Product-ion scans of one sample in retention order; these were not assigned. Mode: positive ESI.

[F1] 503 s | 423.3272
strong (>30%): 423.326
medium (5-30%): 391.262 393.271 394.281 407.294 408.294
weak (<5%): 179.215 234.162 367.262 378.252

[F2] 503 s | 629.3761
strong (>30%): 629.370
medium (5-30%): 187.147 203.079 223.076 268.962 310.118 426.903 564.631 613.441 627.398

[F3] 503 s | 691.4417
strong (>30%): 205.087 233.084 251.090 269.102 325.161 631.441 688.463 689.479 689.523 691.438

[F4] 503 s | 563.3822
strong (>30%): 563.377
medium (5-30%): 122.100 158.970 180.157 349.293 429.261 522.389 523.376 561.325 561.399

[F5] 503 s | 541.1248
strong (>30%): 108.090 131.038 135.117 415.661 446.222 457.130 518.259 538.415 539.289 539.431

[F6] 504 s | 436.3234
strong (>30%): 436.321
medium (5-30%): 364.228 380.258 381.260 406.274 420.287 421.295
weak (<5%): 351.214 407.277 422.303

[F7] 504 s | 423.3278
strong (>30%): 423.325
medium (5-30%): 138.092 351.228 364.159 365.245 366.242 391.261 392.260 407.291 408.298

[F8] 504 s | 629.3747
strong (>30%): 629.374
medium (5-30%): 184.989 362.024 368.272 495.304
weak (<5%): 122.097 129.990 293.174 381.217 609.734

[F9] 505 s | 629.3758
strong (>30%): 629.369
weak (<5%): 109.098 186.117 214.142 253.091 284.821 347.962 497.285 626.224 626.402

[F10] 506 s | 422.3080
strong (>30%): 422.304
medium (5-30%): 122.042 211.084 296.138 299.196 349.270 366.239 407.274 408.302 419.328

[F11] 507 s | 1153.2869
strong (>30%): 1151.278 1153.274
medium (5-30%): 221.086 283.067 355.067 356.074 357.065 360.029 361.030 371.105

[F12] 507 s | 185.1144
strong (>30%): 98.959 129.063 142.050 155.058 169.076 170.080 171.071 171.095
medium (5-30%): 168.085 174.109

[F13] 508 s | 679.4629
strong (>30%): 122.096 495.261 551.327 677.468 679.456
medium (5-30%): 157.018 167.183 271.189 449.223 625.556

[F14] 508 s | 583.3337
strong (>30%): 583.331
medium (5-30%): 122.094 182.085 216.090 331.677 415.085 443.790 448.427 581.365 581.476

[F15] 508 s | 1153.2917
strong (>30%): 1151.289 1153.288
medium (5-30%): 287.003 300.065 343.021 356.074 357.069 358.072 359.022 430.087

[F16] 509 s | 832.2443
strong (>30%): 149.044 221.084 267.006 281.048 284.999 299.066 344.982 355.069 356.074 357.070

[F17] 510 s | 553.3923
strong (>30%): 96.093 167.181 206.002 302.001 335.202 550.317 550.639 551.350 551.421 551.631

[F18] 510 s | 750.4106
strong (>30%): 226.948 693.353 709.376 710.374 711.376 712.383
medium (5-30%): 326.895 344.876 436.804 655.725

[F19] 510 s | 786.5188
strong (>30%): 90.082 122.097 124.104 150.933 255.156 272.164 282.142 313.826 645.384 786.528

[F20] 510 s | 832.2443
strong (>30%): 149.045 221.085 239.101 281.052 355.070 356.072 357.071 358.063 415.030 419.010

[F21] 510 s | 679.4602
strong (>30%): 677.470 679.454
medium (5-30%): 109.098 162.127 223.142 287.180 439.204 495.261 532.869 634.404

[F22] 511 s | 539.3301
strong (>30%): 497.279
medium (5-30%): 191.186 441.216 442.222 459.229 498.280 499.293 537.406
weak (<5%): 515.267 537.333

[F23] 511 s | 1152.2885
strong (>30%): 300.061 355.073 356.069 357.067 359.033 360.025 1152.281
medium (5-30%): 282.056 299.059 372.105

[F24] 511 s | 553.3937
strong (>30%): 109.102 229.160 298.346 368.341 387.315 509.366 550.628 551.354 551.619 551.854

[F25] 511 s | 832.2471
strong (>30%): 207.034 221.086 281.052 282.052 299.062 301.068 341.021 355.072 356.070 415.034

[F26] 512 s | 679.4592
strong (>30%): 679.453
medium (5-30%): 77.052 138.095 254.167 407.388 495.273 538.508 623.380 677.438 677.921

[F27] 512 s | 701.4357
strong (>30%): 320.147 701.429
medium (5-30%): 206.900 226.953 272.893 292.155 302.136 331.155 554.367 645.376

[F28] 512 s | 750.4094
strong (>30%): 709.376 710.380 711.381
medium (5-30%): 489.183 693.353 695.353 696.358 709.985 712.382 740.789

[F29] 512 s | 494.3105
strong (>30%): 193.104 205.102 206.101
medium (5-30%): 178.074 191.085 204.100 222.133 455.313 471.310 494.312

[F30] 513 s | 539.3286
strong (>30%): 109.077 109.101 133.980 184.891 441.197 442.211 497.280 498.276 531.258 537.395

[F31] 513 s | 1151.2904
strong (>30%): 355.069 356.064 359.025 1151.279
medium (5-30%): 223.064 281.051 299.061 341.016 361.023 371.100

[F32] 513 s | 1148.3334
strong (>30%): 281.050 299.063 355.071 356.071 359.026 429.086
medium (5-30%): 285.011 341.016 371.103 430.085

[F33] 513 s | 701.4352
strong (>30%): 701.429
medium (5-30%): 256.136 274.139 315.963 320.155 321.165 458.207 589.343 641.457 645.371

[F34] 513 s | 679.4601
strong (>30%): 399.140 455.205 511.255 512.259 567.322 623.386 676.450 677.448 679.460
medium (5-30%): 641.935

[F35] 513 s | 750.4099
strong (>30%): 709.384 710.384 711.385 712.384
medium (5-30%): 269.103 317.035 693.354 694.388 695.342 705.812

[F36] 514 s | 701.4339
strong (>30%): 701.433
medium (5-30%): 228.143 243.143 256.131 320.149 418.197 528.318 561.419 699.462
weak (<5%): 173.110

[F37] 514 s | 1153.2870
strong (>30%): 1151.278 1153.283
medium (5-30%): 147.067 299.060 355.067 356.076 357.065 359.027 371.105 372.108

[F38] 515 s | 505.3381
strong (>30%): 63.042 95.087 96.086 123.049 160.108 173.128 184.890 240.126 475.229 503.314

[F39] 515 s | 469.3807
strong (>30%): 129.990 151.146 178.900 197.978 210.139 266.169 301.161 337.238 370.169 467.383

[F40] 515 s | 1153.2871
strong (>30%): 355.071 373.093 1151.277 1153.283
medium (5-30%): 281.047 300.059 301.057 359.064 360.031 363.017

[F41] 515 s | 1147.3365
strong (>30%): 147.068 267.001 281.054 299.063 300.064 355.069 356.068 371.098 429.087
medium (5-30%): 149.046

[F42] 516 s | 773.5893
strong (>30%): 219.175 479.265 773.586
medium (5-30%): 130.160 150.933 300.064 395.236 535.400 771.461 771.497

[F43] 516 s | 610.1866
strong (>30%): 149.044 225.057 266.998 281.047 283.047 285.011 286.010 299.066 355.071 608.421

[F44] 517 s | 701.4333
strong (>30%): 701.424
medium (5-30%): 188.080 191.113 244.139 399.131 589.611 623.398 665.700 699.442 699.458

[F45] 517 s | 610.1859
strong (>30%): 221.086 608.421
medium (5-30%): 149.044 239.095 281.052 285.013 286.006 299.067 355.073 356.068

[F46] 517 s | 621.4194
strong (>30%): 621.420
medium (5-30%): 222.907 239.088 309.329 573.361 579.460 581.376 618.370 618.939 619.392

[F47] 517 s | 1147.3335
strong (>30%): 266.998 355.070 356.070 359.027 371.104
medium (5-30%): 225.039 281.050 285.006 299.061 429.086

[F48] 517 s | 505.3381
strong (>30%): 505.332
medium (5-30%): 87.969 112.049 223.775 249.137 263.187 421.210 438.315 502.388 503.421

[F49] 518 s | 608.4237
strong (>30%): 608.418
medium (5-30%): 221.086 225.042 239.097 281.048 285.010 355.067 400.981 415.035 418.991

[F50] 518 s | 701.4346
strong (>30%): 226.954 530.366 701.429
medium (5-30%): 200.859 223.067 474.302 636.943 645.377 698.134 699.480

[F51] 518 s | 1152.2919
strong (>30%): 355.072 356.072 1152.284
medium (5-30%): 285.007 341.021 357.065 358.060 371.098 373.098 431.087

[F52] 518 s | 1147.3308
strong (>30%): 285.010 299.059 341.017 355.069 356.071 359.026 371.101 372.099 429.088
medium (5-30%): 281.050

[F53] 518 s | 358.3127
strong (>30%): 358.310
medium (5-30%): 101.865 118.989 174.120 207.035 211.130 246.189 258.184 313.202 342.280

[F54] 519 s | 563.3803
strong (>30%): 563.372
medium (5-30%): 191.036 216.927 269.903 516.359 524.386 525.396 529.049 561.361 561.406

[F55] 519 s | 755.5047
strong (>30%): 496.327 695.363 710.391 711.375 712.381 752.520 755.496
medium (5-30%): 207.118 226.957 751.521

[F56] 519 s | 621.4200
strong (>30%): 621.422
medium (5-30%): 122.094 409.105 469.808 569.346 569.878 618.386 618.445 619.402 619.449

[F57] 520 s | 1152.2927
strong (>30%): 223.070 300.060 355.074 356.075 357.074 361.014 1152.282
medium (5-30%): 341.015 372.107 503.125

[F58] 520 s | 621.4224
strong (>30%): 621.419
medium (5-30%): 215.187 311.303 495.450 575.393 579.464 618.438 619.408 619.447 619.705

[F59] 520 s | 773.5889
strong (>30%): 219.174 355.073 773.594
medium (5-30%): 108.086 186.209 220.175 267.002 283.030 509.335 771.481

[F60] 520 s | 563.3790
strong (>30%): 563.373
medium (5-30%): 158.968 187.951 275.874 363.191 541.403 549.160 560.366 561.355 561.390

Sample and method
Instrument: maXis
Preparation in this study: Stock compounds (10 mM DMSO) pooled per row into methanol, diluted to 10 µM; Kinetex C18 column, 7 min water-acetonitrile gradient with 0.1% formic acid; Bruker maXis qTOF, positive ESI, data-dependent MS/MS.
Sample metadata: dose: 10 µM; extract: methanol; run type: standard
Data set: NIH Pharmacologically Active Library
